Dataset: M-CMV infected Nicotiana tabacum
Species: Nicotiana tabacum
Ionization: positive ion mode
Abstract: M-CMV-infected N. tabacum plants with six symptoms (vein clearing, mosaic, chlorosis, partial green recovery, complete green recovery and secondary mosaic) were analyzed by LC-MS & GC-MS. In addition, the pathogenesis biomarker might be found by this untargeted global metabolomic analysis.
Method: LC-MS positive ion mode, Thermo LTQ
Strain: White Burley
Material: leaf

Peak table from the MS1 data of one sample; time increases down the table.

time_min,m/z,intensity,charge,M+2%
1.39,267.2,5.2e4,-,-
1.39,177.2,3.8e4,-,-
1.39,261.9,2.8e4,-,-
1.39,113.0,2.6e4,-,-
1.39,542.1,2.5e4,1,-
1.39,305.2,2.2e4,-,-
1.39,174.1,2.0e4,-,-
1.39,314.2,1.1e4,-,-
1.39,376.1,1.1e4,-,-
1.39,377.0,1.0e4,-,-
1.39,344.2,8.6e3,-,-
1.40,307.3,1.7e4,-,-
1.40,248.1,1.4e4,-,-
1.40,156.2,1.2e4,-,-
1.40,441.0,4.9e4,1,-
1.40,324.9,2.1e4,-,-
1.40,193.0,1.9e4,-,-
1.41,498.7,1.3e4,-,-
1.42,261.2,3.8e4,-,-
1.42,260.3,1.7e4,-,-
1.42,395.4,1.1e4,-,-
1.43,119.0,4.7e4,-,-
1.43,192.1,1.8e4,-,-
1.43,141.1,1.8e4,-,-
1.43,354.0,1.5e4,-,-
1.43,324.1,1.4e4,-,-
1.43,281.2,1.2e4,-,-
1.43,353.3,1.2e4,-,-
1.43,684.2,1.2e4,1,-
1.43,175.1,1.0e4,-,-
1.43,395.2,8.5e3,-,-
1.43,303.4,1.3e4,-,-
1.43,221.2,1.3e4,-,-
1.43,242.2,1.2e4,-,-
1.43,268.1,9.5e3,-,-
1.45,226.1,5.1e4,-,-
1.45,300.2,1.6e4,-,-
1.45,296.1,1.6e4,-,-
1.46,286.3,3.9e4,-,-
1.46,236.1,3.8e4,-,-
